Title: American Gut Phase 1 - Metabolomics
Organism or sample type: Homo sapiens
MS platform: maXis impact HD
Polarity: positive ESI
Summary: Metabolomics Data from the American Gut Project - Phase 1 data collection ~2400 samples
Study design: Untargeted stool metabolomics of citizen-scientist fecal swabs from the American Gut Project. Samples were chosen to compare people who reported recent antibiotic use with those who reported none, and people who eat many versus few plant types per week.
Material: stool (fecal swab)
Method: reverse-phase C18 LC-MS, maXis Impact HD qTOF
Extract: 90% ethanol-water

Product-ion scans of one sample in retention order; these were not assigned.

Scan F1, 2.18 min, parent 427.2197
> 86.0609 (13)
> 112.0784 (9)
> 145.1029 (9)
> 169.0612 (10)
> 171.1027 (8)
> 181.0176 (10)
> 190.0972 (9)
> 195.1005 (8)
> 221.1120 (11)
> 237.0876 (9)
> 246.1263 (19)
> 248.1040 (14)
> 265.1605 (10)
> 266.0943 (17)
> 268.1306 (9)
> 286.1283 (11)
> 298.0447 (9)
> 310.1405 (17)
> 314.0950 (10)
> 339.1285 (12)
> 354.6553 (10)
> 382.1594 (9)
> 409.1725 (12)
> 410.1500 (9)
> 410.1931 (13)
> 415.7979 (9)
> 425.2087 (14)
> 427.2222 (100)

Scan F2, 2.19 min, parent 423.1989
> 116.0692 (10)
> 132.0689 (7)
> 135.0975 (7)
> 139.0851 (9)
> 159.0802 (12)
> 164.1131 (10)
> 165.0750 (14)
> 172.0495 (8)
> 189.0825 (13)
> 190.0612 (37)
> 198.1233 (8)
> 207.0838 (12)
> 235.0840 (56)
> 236.0841 (11)
> 253.1156 (8)
> 264.1149 (7)
> 292.1064 (16)
> 305.1101 (7)
> 310.1070 (8)
> 327.1032 (8)
> 367.2650 (7)
> 398.1740 (8)
> 405.1783 (8)
> 411.1769 (8)
> 414.2102 (7)
> 417.3355 (7)
> 421.1963 (15)
> 423.1989 (100)

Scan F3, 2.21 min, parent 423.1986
> 112.0534 (5)
> 127.1242 (4)
> 136.0878 (6)
> 163.1255 (4)
> 165.0756 (6)
> 189.0735 (6)
> 190.0603 (17)
> 191.0662 (4)
> 193.0737 (7)
> 202.1149 (6)
> 203.1321 (5)
> 208.1590 (4)
> 217.0709 (8)
> 222.1254 (5)
> 229.1175 (7)
> 235.0362 (4)
> 235.0840 (64)
> 236.0804 (6)
> 264.1088 (8)
> 292.1009 (13)
> 297.1408 (4)
> 309.1447 (4)
> 347.1356 (4)
> 363.1479 (4)
> 405.1914 (7)
> 408.1993 (4)
> 421.1721 (5)
> 423.1934 (100)

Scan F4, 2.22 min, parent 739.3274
> 84.0795 (9)
> 171.0775 (30)
> 173.0908 (15)
> 243.0841 (16)
> 260.0794 (9)
> 268.1309 (15)
> 286.1396 (45)
> 299.0877 (9)
> 300.1158 (9)
> 325.1620 (17)
> 342.0874 (10)
> 373.1696 (14)
> 381.1772 (19)
> 383.1920 (72)
> 384.1928 (25)
> 385.1894 (9)
> 438.1970 (10)
> 440.2248 (19)
> 454.1873 (10)
> 528.1884 (9)
> 553.2597 (61)
> 554.2626 (51)
> 561.7514 (9)
> 589.1893 (9)
> 598.2141 (9)
> 736.2753 (10)
> 736.3568 (14)
> 739.3276 (100)

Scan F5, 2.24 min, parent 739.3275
> 127.0391 (7)
> 155.0834 (15)
> 156.0852 (6)
> 171.0786 (23)
> 207.1148 (7)
> 240.1397 (11)
> 244.0654 (7)
> 245.1497 (6)
> 262.8782 (6)
> 268.1324 (12)
> 280.1293 (8)
> 286.1406 (38)
> 380.1392 (7)
> 381.1830 (8)
> 383.1953 (61)
> 384.1973 (10)
> 385.2078 (8)
> 391.1898 (6)
> 438.2125 (9)
> 493.1577 (6)
> 551.2433 (6)
> 553.2634 (60)
> 554.2631 (23)
> 624.2628 (11)
> 735.7974 (6)
> 737.3049 (9)
> 737.3395 (9)
> 739.3267 (100)

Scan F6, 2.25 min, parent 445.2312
> 105.0699 (7)
> 130.0920 (8)
> 131.0294 (8)
> 132.0667 (11)
> 171.1117 (14)
> 173.0937 (8)
> 176.1144 (7)
> 189.0892 (7)
> 199.1071 (44)
> 200.1411 (10)
> 215.1395 (7)
> 229.1162 (9)
> 247.1280 (9)
> 286.1506 (10)
> 291.0653 (7)
> 315.1663 (7)
> 328.1496 (25)
> 329.1499 (18)
> 330.1713 (12)
> 344.1788 (36)
> 382.2002 (8)
> 427.2141 (14)
> 428.2156 (12)
> 442.7124 (10)
> 443.1544 (10)
> 443.1974 (11)
> 443.2390 (18)
> 445.2296 (100)

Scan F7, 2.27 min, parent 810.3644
> 127.0878 (21)
> 132.0690 (11)
> 143.0631 (14)
> 160.0823 (11)
> 171.0766 (22)
> 216.1224 (11)
> 221.1040 (16)
> 260.1078 (10)
> 267.2377 (10)
> 268.1338 (11)
> 286.1400 (13)
> 312.1191 (10)
> 332.1608 (20)
> 357.1820 (14)
> 377.0385 (17)
> 398.1668 (13)
> 438.1944 (16)
> 454.2381 (30)
> 455.2408 (18)
> 511.2500 (15)
> 512.2595 (11)
> 523.4056 (11)
> 624.2957 (58)
> 625.2985 (26)
> 658.3135 (10)
> 690.2270 (12)
> 808.3828 (12)
> 810.3672 (100)

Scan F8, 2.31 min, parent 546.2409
> 86.0995 (19)
> 147.1139 (8)
> 156.0798 (15)
> 189.0881 (64)
> 199.1135 (27)
> 209.1092 (11)
> 227.0978 (27)
> 241.0916 (9)
> 252.0581 (8)
> 286.1390 (11)
> 326.1852 (9)
> 327.1720 (16)
> 344.1786 (53)
> 355.1523 (11)
> 357.1782 (12)
> 375.1436 (8)
> 412.1369 (9)
> 414.1936 (23)
> 430.1587 (10)
> 463.5158 (9)
> 479.1416 (11)
> 484.4513 (9)
> 528.2496 (16)
> 530.2314 (9)
> 531.2227 (20)
> 543.2672 (29)
> 544.2393 (18)
> 546.2429 (100)

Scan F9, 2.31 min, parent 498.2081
> 84.0828 (13)
> 132.0673 (70)
> 137.0697 (11)
> 171.0699 (12)
> 174.0754 (38)
> 176.0891 (12)
> 177.1147 (12)
> 255.1120 (57)
> 283.1158 (33)
> 285.1239 (11)
> 286.1537 (11)
> 291.1228 (14)
> 303.1312 (43)
> 304.1444 (15)
> 306.0706 (11)
> 313.1113 (11)
> 331.1313 (32)
> 338.1881 (12)
> 349.1263 (12)
> 387.0616 (13)
> 414.1666 (100)
> 415.1683 (13)
> 440.2079 (16)
> 444.1834 (25)
> 462.1950 (13)
> 480.2019 (23)
> 496.2208 (22)
> 498.2122 (20)

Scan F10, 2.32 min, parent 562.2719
> 129.0721 (10)
> 137.0592 (10)
> 161.0688 (11)
> 189.0853 (13)
> 201.1247 (10)
> 221.1282 (11)
> 225.1236 (11)
> 245.1615 (12)
> 260.1228 (12)
> 305.1532 (11)
> 314.0620 (10)
> 326.1298 (11)
> 348.1505 (10)
> 350.0960 (10)
> 400.1620 (15)
> 401.1201 (14)
> 412.1030 (11)
> 423.2152 (12)
> 457.2063 (10)
> 466.6908 (13)
> 490.2237 (16)
> 522.2223 (11)
> 543.2122 (13)
> 543.2683 (18)
> 552.7370 (19)
> 559.7588 (13)
> 560.2595 (16)
> 562.2672 (100)

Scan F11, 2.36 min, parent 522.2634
> 121.0898 (12)
> 126.0565 (14)
> 127.0391 (12)
> 164.1079 (16)
> 212.1274 (31)
> 213.1327 (13)
> 230.1363 (69)
> 231.1377 (21)
> 234.1450 (17)
> 248.1509 (24)
> 277.1938 (22)
> 280.0836 (12)
> 307.2030 (13)
> 325.1377 (24)
> 350.2140 (12)
> 370.2000 (14)
> 379.1715 (13)
> 438.2233 (70)
> 439.2302 (20)
> 450.2220 (20)
> 468.2434 (47)
> 469.2336 (24)
> 486.2639 (24)
> 501.2528 (15)
> 502.6908 (16)
> 504.2578 (41)
> 505.2712 (12)
> 522.2622 (100)

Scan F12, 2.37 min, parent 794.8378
> 337.9462 (4)
> 345.0277 (4)
> 357.9611 (3)
> 384.8438 (4)
> 400.9630 (3)
> 423.1320 (3)
> 430.9421 (4)
> 433.9724 (4)
> 467.7912 (9)
> 520.8737 (5)
> 528.8753 (13)
> 560.7510 (7)
> 561.8268 (5)
> 574.6774 (4)
> 587.7189 (4)
> 602.8358 (9)
> 620.8499 (3)
> 626.8042 (4)
> 634.7936 (7)
> 652.7853 (14)
> 656.8029 (6)
> 663.3619 (4)
> 664.3629 (3)
> 730.8857 (11)
> 749.3132 (3)
> 775.8505 (8)
> 788.3365 (5)
> 794.8345 (100)

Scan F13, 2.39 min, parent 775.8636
> 92.0697 (16)
> 356.9775 (7)
> 374.9850 (11)
> 411.8365 (10)
> 451.8278 (10)
> 510.8524 (7)
> 528.8800 (7)
> 579.7422 (9)
> 590.8282 (7)
> 652.7849 (18)
> 656.7809 (13)
> 657.3761 (9)
> 721.3315 (7)
> 725.8423 (8)
> 729.8350 (11)
> 736.8546 (15)
> 737.3586 (9)
> 743.8595 (9)
> 745.8603 (25)
> 746.8627 (7)
> 748.8470 (16)
> 757.8549 (100)
> 758.3574 (49)
> 758.8585 (12)
> 766.8599 (85)
> 767.3631 (32)
> 767.8568 (16)
> 775.8657 (70)

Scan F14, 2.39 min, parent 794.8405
> 85.0295 (5)
> 166.8640 (7)
> 167.0774 (6)
> 245.0644 (5)
> 282.9440 (6)
> 352.0448 (5)
> 371.0018 (6)
> 422.8479 (11)
> 472.8842 (6)
> 484.8122 (6)
> 503.8000 (10)
> 554.8489 (7)
> 569.7296 (6)
> 584.8277 (11)
> 609.8130 (8)
> 634.7798 (7)
> 652.7881 (32)
> 653.7866 (8)
> 664.3458 (6)
> 730.8859 (13)
> 731.3795 (15)
> 740.3959 (6)
> 767.3699 (7)
> 775.8511 (6)
> 778.3524 (10)
> 778.4391 (6)
> 792.3505 (6)
> 794.8426 (100)

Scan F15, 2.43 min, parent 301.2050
> 89.0599 (27)
> 133.0857 (27)
> 177.1120 (14)
> 283.1754 (100)
> 284.1787 (13)

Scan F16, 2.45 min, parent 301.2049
> 89.0597 (28)
> 133.0858 (31)
> 177.1119 (16)
> 283.1752 (100)
> 284.1778 (13)

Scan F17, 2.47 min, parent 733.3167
> 113.0613 (8)
> 155.0823 (11)
> 155.1245 (11)
> 171.0798 (11)
> 173.0468 (9)
> 173.1282 (12)
> 200.1395 (12)
> 204.0873 (14)
> 218.0561 (10)
> 235.0973 (9)
> 258.0450 (10)
> 282.0726 (10)
> 307.0874 (9)
> 308.1389 (9)
> 340.0740 (12)
> 359.1140 (9)
> 425.1795 (11)
> 452.1725 (9)
> 551.9088 (10)
> 593.1724 (12)
> 652.7834 (14)
> 714.3806 (10)
> 715.3036 (11)
> 729.3369 (10)
> 730.2807 (14)
> 730.3347 (12)
> 731.3365 (21)
> 733.3146 (100)

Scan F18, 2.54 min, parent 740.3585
> 132.0644 (8)
> 172.1073 (14)
> 173.0861 (6)
> 189.0848 (5)
> 212.1049 (8)
> 222.0953 (5)
> 318.1479 (6)
> 338.1872 (6)
> 380.1400 (5)
> 383.1952 (4)
> 467.2620 (7)
> 495.2633 (5)
> 496.2142 (4)
> 526.2049 (4)
> 581.2975 (9)
> 582.3120 (5)
> 591.2842 (9)
> 592.3072 (5)
> 609.2930 (26)
> 610.2238 (6)
> 610.3048 (6)
> 630.2705 (5)
> 644.0120 (8)
> 722.3486 (7)
> 737.3528 (4)
> 738.2365 (4)
> 738.4003 (4)
> 740.3625 (100)

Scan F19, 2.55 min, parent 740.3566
> 140.0703 (11)
> 172.1070 (11)
> 185.0799 (17)
> 212.1044 (12)
> 230.1065 (16)
> 235.1125 (11)
> 245.1055 (20)
> 246.1041 (14)
> 248.1485 (11)
> 263.1321 (15)
> 268.1705 (13)
> 321.1843 (14)
> 336.1652 (11)
> 342.1331 (14)
> 350.1868 (12)
> 357.1418 (20)
> 400.2316 (19)
> 412.2263 (11)
> 468.5326 (11)
> 472.1118 (12)
> 512.2809 (12)
> 609.2948 (15)
> 663.1252 (14)
> 694.2945 (12)
> 721.2925 (13)
> 723.3486 (11)
> 737.3162 (22)
> 740.3580 (100)

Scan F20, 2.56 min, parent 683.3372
> 116.0688 (16)
> 144.1207 (11)
> 147.0763 (11)
> 153.0413 (18)
> 169.0701 (12)
> 177.0625 (13)
> 200.0573 (12)
> 240.0996 (17)
> 256.1415 (12)
> 268.1628 (17)
> 278.1413 (12)
> 296.1635 (17)
> 311.1000 (13)
> 352.1956 (13)
> 371.1298 (12)
> 382.1698 (12)
> 399.0982 (13)
> 439.1334 (12)
> 456.2055 (14)
> 512.2555 (15)
> 524.2645 (16)
> 533.7838 (14)
> 556.8131 (15)
> 644.2247 (19)
> 662.2183 (23)
> 680.2424 (36)
> 681.2429 (50)
> 683.3351 (100)

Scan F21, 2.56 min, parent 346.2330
> 89.0600 (33)
> 133.0861 (37)
> 177.1122 (16)
> 221.1392 (5)
> 327.2016 (100)
> 328.2048 (25)
> 344.2274 (7)

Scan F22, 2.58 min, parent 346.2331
> 89.0600 (28)
> 133.0860 (34)
> 177.1126 (16)
> 221.1380 (6)
> 327.2013 (100)
> 328.2046 (26)
> 344.2280 (7)

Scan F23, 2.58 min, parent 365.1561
> 120.0822 (4)
> 132.0653 (6)
> 161.8782 (4)
> 208.0616 (4)
> 230.0702 (5)
> 251.1481 (7)
> 271.1448 (4)
> 305.1603 (5)
> 363.1623 (100)
> 365.1585 (71)

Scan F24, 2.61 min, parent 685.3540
> 156.1188 (5)
> 170.0600 (8)
> 171.0760 (27)
> 183.1599 (6)
> 228.0966 (14)
> 228.1328 (7)
> 237.0988 (10)
> 285.1159 (6)
> 302.1659 (20)
> 303.1727 (20)
> 336.1569 (6)
> 349.2125 (6)
> 359.1921 (12)
> 416.2022 (6)
> 480.2113 (6)
> 510.1833 (6)
> 529.2628 (69)
> 530.2682 (23)
> 531.2971 (5)
> 566.3192 (8)
> 575.2280 (7)
> 622.0182 (6)
> 637.3254 (10)
> 682.2822 (9)
> 683.2842 (10)
> 683.3453 (7)
> 683.8060 (6)
> 685.3540 (100)

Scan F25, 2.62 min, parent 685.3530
> 75.0450 (7)
> 95.0505 (7)
> 143.0824 (17)
> 157.1333 (7)
> 171.0795 (11)
> 205.0936 (7)
> 213.1259 (8)
> 228.0946 (12)
> 272.1770 (7)
> 282.1264 (7)
> 285.1165 (12)
> 291.1561 (7)
> 293.1640 (9)
> 302.1741 (21)
> 359.1895 (8)
> 371.0994 (7)
> 375.7015 (8)
> 430.2003 (7)
> 511.2551 (9)
> 529.2612 (72)
> 530.2311 (12)
> 530.2584 (16)
> 531.9037 (10)
> 547.2839 (12)
> 550.0886 (7)
> 675.9752 (9)
> 682.2905 (9)
> 685.3495 (100)

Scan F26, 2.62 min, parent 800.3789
> 116.0733 (9)
> 117.0730 (10)
> 143.0830 (9)
> 146.0308 (9)
> 171.0744 (29)
> 172.0815 (9)
> 189.0896 (19)
> 213.1162 (9)
> 228.0972 (33)
> 228.1341 (12)
> 256.0935 (9)
> 286.1379 (14)
> 290.1407 (13)
> 300.1622 (9)
> 302.1701 (45)
> 359.1931 (14)
> 398.1666 (15)
> 442.2035 (9)
> 488.0833 (10)
> 491.1830 (9)
> 511.2533 (10)
> 528.6398 (9)
> 529.2599 (88)
> 530.2587 (26)
> 648.7770 (9)
> 792.3608 (12)
> 797.4417 (11)
> 800.3773 (100)

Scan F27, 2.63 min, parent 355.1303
> 84.0813 (14)
> 103.0433 (13)
> 116.0663 (23)
> 121.0700 (10)
> 128.0680 (13)
> 138.1300 (12)
> 143.1180 (14)
> 149.0603 (22)
> 156.1463 (10)
> 158.0574 (26)
> 164.0704 (14)
> 166.0895 (13)
> 170.0600 (25)
> 175.0862 (14)
> 193.1015 (10)
> 203.1105 (10)
> 210.0778 (19)
> 222.0731 (16)
> 223.1239 (14)
> 224.1039 (10)
> 279.1315 (11)
> 292.0943 (14)
> 309.1245 (21)
> 321.1170 (10)
> 324.0667 (10)
> 335.1258 (14)
> 341.1866 (26)
> 355.1292 (100)

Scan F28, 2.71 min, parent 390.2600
> 89.0600 (40)
> 133.0857 (39)
> 177.1127 (20)
> 221.1380 (5)
> 327.1997 (4)
> 371.2275 (100)
> 372.2310 (26)
> 373.2314 (5)
> 388.2546 (16)

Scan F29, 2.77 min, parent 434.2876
> 89.0601 (42)
> 133.0859 (42)
> 177.1122 (20)
> 221.1380 (7)
> 415.2539 (100)
> 416.2582 (21)
> 417.2585 (5)
> 432.2808 (32)

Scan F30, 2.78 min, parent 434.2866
> 89.0600 (26)
> 133.0860 (32)
> 177.1121 (19)
> 221.1389 (7)
> 415.2544 (100)
> 416.2575 (26)
> 417.2605 (5)
> 432.2808 (32)

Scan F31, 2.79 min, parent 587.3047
> 86.0961 (13)
> 132.0643 (32)
> 143.1153 (22)
> 145.0620 (24)
> 189.1224 (13)
> 195.1203 (11)
> 201.1218 (16)
> 211.1159 (18)
> 211.1781 (13)
> 230.0748 (11)
> 230.1133 (11)
> 239.1758 (19)
> 251.1794 (12)
> 286.1508 (11)
> 297.1537 (11)
> 302.2160 (12)
> 315.1619 (23)
> 343.1648 (49)
> 361.1597 (14)
> 371.2249 (15)
> 409.1915 (12)
> 417.1993 (20)
> 421.1252 (12)
> 428.2466 (26)
> 438.2310 (16)
> 456.2527 (83)
> 457.2403 (18)
> 587.3026 (100)

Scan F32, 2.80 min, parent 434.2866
> 89.0599 (28)
> 133.0861 (35)
> 177.1122 (19)
> 221.1388 (7)
> 415.2543 (100)
> 416.2582 (24)
> 417.2582 (6)
> 432.2807 (32)

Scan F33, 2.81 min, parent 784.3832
> 136.0740 (3)
> 155.0839 (6)
> 166.0318 (3)
> 171.0720 (5)
> 173.0519 (4)
> 173.0916 (3)
> 187.7814 (3)
> 200.1048 (3)
> 212.1029 (8)
> 228.0977 (7)
> 268.1273 (3)
> 286.1767 (21)
> 287.1823 (5)
> 343.2032 (8)
> 360.2203 (3)
> 382.1661 (3)
> 394.1704 (3)
> 400.1454 (3)
> 432.1647 (3)
> 471.2182 (7)
> 495.2662 (4)
> 513.2653 (49)
> 514.2683 (21)
> 515.2770 (4)
> 593.2458 (3)
> 681.2139 (3)
> 782.3632 (3)
> 784.3848 (100)

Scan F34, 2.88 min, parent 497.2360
> 89.0572 (4)
> 117.0903 (2)
> 130.0524 (2)
> 133.0766 (2)
> 142.0887 (3)
> 160.1166 (3)
> 175.0899 (3)
> 187.1048 (2)
> 190.0863 (3)
> 203.0800 (4)
> 228.0891 (3)
> 244.1119 (3)
> 252.1305 (2)
> 296.1147 (3)
> 305.1491 (3)
> 306.1100 (3)
> 308.1298 (3)
> 323.1346 (2)
> 324.1412 (3)
> 369.1368 (4)
> 370.2075 (3)
> 409.1733 (2)
> 423.6797 (2)
> 473.1759 (2)
> 479.2738 (2)
> 495.2438 (11)
> 495.6955 (3)
> 497.2373 (100)

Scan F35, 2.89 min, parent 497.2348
> 152.0790 (4)
> 156.0766 (4)
> 158.0995 (4)
> 158.1186 (3)
> 177.0718 (4)
> 185.0730 (5)
> 187.1060 (3)
> 190.0913 (11)
> 213.1237 (6)
> 215.0647 (3)
> 215.1390 (5)
> 229.0638 (3)
> 239.1529 (4)
> 240.0780 (4)
> 252.0712 (3)
> 296.1129 (4)
> 317.1302 (3)
> 323.1373 (6)
> 367.2047 (4)
> 369.1689 (4)
> 393.2111 (3)
> 435.1158 (4)
> 437.2410 (8)
> 461.2137 (5)
> 486.7649 (4)
> 495.2432 (72)
> 495.7287 (4)
> 497.2354 (100)

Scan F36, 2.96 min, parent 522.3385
> 89.0600 (33)
> 133.0859 (37)
> 177.1122 (20)
> 221.1385 (7)
> 265.1642 (4)
> 503.3064 (100)
> 504.3100 (24)
> 505.3129 (6)
> 520.3328 (98)
> 522.3386 (4)

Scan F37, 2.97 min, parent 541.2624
> 89.0587 (4)
> 132.0620 (4)
> 133.0856 (5)
> 164.0710 (5)
> 165.0646 (4)
> 173.0745 (4)
> 183.1509 (3)
> 189.0827 (6)
> 212.1251 (7)
> 215.0855 (8)
> 230.1383 (6)
> 237.1239 (5)
> 264.1230 (8)
> 271.1377 (3)
> 313.1940 (5)
> 339.1734 (4)
> 341.1595 (4)
> 346.2168 (3)
> 351.9208 (3)
> 360.2062 (5)
> 370.1670 (3)
> 376.2297 (4)
> 454.2395 (10)
> 503.2649 (6)
> 520.2607 (5)
> 538.2675 (4)
> 539.2709 (17)
> 541.2651 (100)

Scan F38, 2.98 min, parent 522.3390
> 89.0600 (45)
> 133.0859 (43)
> 177.1124 (22)
> 221.1387 (8)
> 503.3063 (100)
> 504.3100 (24)
> 505.3121 (6)
> 520.3326 (92)
> 522.3376 (6)

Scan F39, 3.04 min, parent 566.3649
> 89.0599 (34)
> 133.0861 (34)
> 177.1123 (13)
> 547.3331 (67)
> 548.3364 (17)
> 564.3596 (100)
> 566.3653 (6)

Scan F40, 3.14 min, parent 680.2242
> 132.0670 (9)
> 166.0827 (10)
> 172.1177 (9)
> 177.1097 (9)
> 182.0408 (9)
> 183.0934 (21)
> 184.0762 (27)
> 208.1060 (9)
> 209.1349 (10)
> 241.1189 (12)
> 281.9569 (11)
> 295.0913 (27)
> 317.1220 (10)
> 331.1101 (17)
> 358.1372 (34)
> 359.1395 (27)
> 435.2167 (13)
> 460.2497 (11)
> 478.1591 (22)
> 505.1714 (11)
> 525.2609 (16)
> 590.2379 (11)
> 613.3391 (16)
> 614.3470 (10)
> 616.2307 (15)
> 677.8076 (15)
> 678.3499 (19)
> 680.2238 (100)

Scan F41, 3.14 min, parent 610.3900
> 89.0602 (19)
> 133.0861 (21)
> 177.1128 (9)
> 591.3585 (42)
> 592.3610 (12)
> 608.3858 (100)
> 610.3889 (7)

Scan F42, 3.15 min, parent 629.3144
> 89.0593 (6)
> 116.0722 (6)
> 133.0885 (11)
> 142.0663 (6)
> 161.0965 (6)
> 177.1193 (5)
> 183.0760 (5)
> 199.1134 (6)
> 206.0774 (6)
> 213.0875 (8)
> 229.1212 (6)
> 247.1074 (8)
> 313.1219 (6)
> 318.1710 (5)
> 323.6515 (6)
> 377.0684 (6)
> 384.1248 (6)
> 496.1605 (5)
> 546.2161 (5)
> 550.1555 (5)
> 550.1932 (7)
> 561.1384 (11)
> 569.3121 (13)
> 619.7414 (6)
> 626.9102 (5)
> 627.2374 (10)
> 627.3187 (100)
> 629.3129 (67)

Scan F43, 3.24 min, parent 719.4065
> 89.0632 (21)
> 117.0911 (19)
> 133.0843 (29)
> 134.0921 (15)
> 173.0836 (13)
> 175.0988 (12)
> 177.1178 (12)
> 178.1185 (15)
> 258.1337 (8)
> 305.1557 (9)
> 325.1228 (9)
> 328.1127 (9)
> 360.2303 (9)
> 366.1902 (8)
> 369.2174 (9)
> 377.1283 (10)
> 439.6725 (7)
> 448.0739 (8)
> 502.1927 (8)
> 525.2623 (9)
> 597.8076 (10)
> 603.3432 (9)
> 623.3531 (9)
> 676.1280 (9)
> 701.3836 (7)
> 716.3475 (10)
> 717.3616 (74)
> 719.4025 (100)

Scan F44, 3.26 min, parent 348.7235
> 80.0552 (5)
> 89.0599 (100)
> 102.0687 (16)
> 124.0806 (13)
> 133.0858 (91)
> 134.0881 (5)
> 144.0780 (7)
> 146.0946 (7)
> 155.1003 (37)
> 177.1131 (59)
> 199.1262 (23)
> 221.1406 (23)
> 243.1482 (6)
> 265.1668 (10)
> 340.2114 (13)
> 340.7134 (7)

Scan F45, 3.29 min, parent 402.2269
> 87.0422 (15)
> 89.0599 (100)
> 99.0430 (32)
> 101.0569 (17)
> 133.0858 (62)
> 164.0715 (15)
> 174.0889 (12)
> 177.1129 (35)
> 186.0858 (12)
> 208.1025 (15)
> 230.1131 (32)
> 244.1306 (12)
> 252.1275 (33)
> 274.1401 (33)
> 280.1387 (16)
> 285.1632 (13)
> 286.1638 (15)
> 303.1415 (12)
> 305.1571 (15)
> 347.1643 (15)
> 349.1850 (18)
> 360.7061 (11)
> 382.7213 (42)
> 383.2229 (26)
> 391.1983 (12)
> 393.2116 (77)
> 393.7129 (15)
> 394.2107 (19)

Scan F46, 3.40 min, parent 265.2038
> 88.0759 (3)
> 112.1110 (2)
> 198.1570 (7)
> 205.1665 (2)
> 206.1727 (2)
> 207.1615 (11)
> 214.1703 (2)
> 235.1753 (24)
> 236.1773 (2)
> 244.1815 (29)
> 245.1831 (3)
> 256.1996 (2)
> 265.2042 (100)

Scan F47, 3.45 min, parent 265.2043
> 88.0756 (5)
> 198.1576 (9)
> 205.1654 (2)
> 206.1725 (5)
> 207.1624 (9)
> 214.1710 (2)
> 235.1759 (18)
> 244.1805 (31)
> 245.1838 (3)
> 256.1997 (1)
> 265.2050 (100)

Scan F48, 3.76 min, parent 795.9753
> 87.0452 (11)
> 89.0600 (75)
> 95.0502 (7)
> 111.0417 (7)
> 125.0554 (6)
> 131.0665 (6)
> 133.0871 (86)
> 175.0991 (7)
> 177.1113 (34)
> 178.1116 (12)
> 221.1391 (17)
> 243.0907 (6)
> 265.1668 (6)
> 371.2292 (8)
> 387.1702 (6)
> 415.2407 (7)
> 419.2223 (7)
> 459.2775 (5)
> 463.2496 (7)
> 513.5712 (6)
> 599.8435 (5)
> 632.8878 (6)
> 744.4329 (7)
> 765.4222 (8)
> 787.4675 (26)
> 787.9620 (24)
> 788.4641 (8)
> 795.9731 (100)

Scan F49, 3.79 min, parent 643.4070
> 87.0443 (17)
> 89.0609 (100)
> 117.0928 (10)
> 124.0806 (23)
> 131.0696 (22)
> 133.0851 (55)
> 134.0942 (7)
> 144.0788 (10)
> 146.0631 (7)
> 155.1010 (16)
> 175.0972 (17)
> 177.1129 (36)
> 179.1486 (7)
> 188.1043 (10)
> 221.1401 (36)
> 243.1543 (10)
> 265.1609 (8)
> 287.1370 (7)
> 295.7097 (8)
> 335.1624 (7)
> 589.3046 (8)
> 626.8712 (8)
> 627.1043 (7)
> 634.8988 (68)
> 635.4009 (63)
> 635.9009 (46)
> 640.3045 (10)
> 643.4144 (87)

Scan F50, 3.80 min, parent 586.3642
> 87.0454 (16)
> 89.0600 (100)
> 90.0627 (6)
> 111.0440 (8)
> 131.0699 (7)
> 133.0858 (75)
> 134.0901 (10)
> 135.0746 (6)
> 137.0603 (7)
> 177.1123 (34)
> 178.1178 (6)
> 221.1404 (9)
> 265.1689 (7)
> 283.1729 (7)
> 287.1495 (10)
> 327.2009 (11)
> 343.1672 (9)
> 349.1812 (6)
> 393.2090 (7)
> 415.2497 (8)
> 459.2766 (6)
> 481.2588 (8)
> 569.3335 (10)
> 569.6729 (6)
> 575.0144 (15)
> 575.3492 (16)
> 575.6802 (7)
> 577.0045 (10)

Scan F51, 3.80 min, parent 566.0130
> 87.0431 (18)
> 89.0600 (92)
> 113.0587 (5)
> 131.0703 (6)
> 133.0860 (100)
> 134.0911 (5)
> 137.0622 (5)
> 175.0974 (5)
> 177.1112 (49)
> 195.1226 (12)
> 199.0957 (6)
> 199.1259 (5)
> 221.1404 (9)
> 239.1502 (6)
> 283.1731 (13)
> 327.2015 (7)
> 331.1779 (9)
> 393.2152 (5)
> 415.2547 (10)
> 437.2370 (5)
> 448.2508 (6)
> 459.2719 (5)
> 503.3109 (6)
> 520.3391 (4)
> 525.2867 (5)
> 554.6628 (7)
> 555.3372 (5)
> 560.6862 (5)
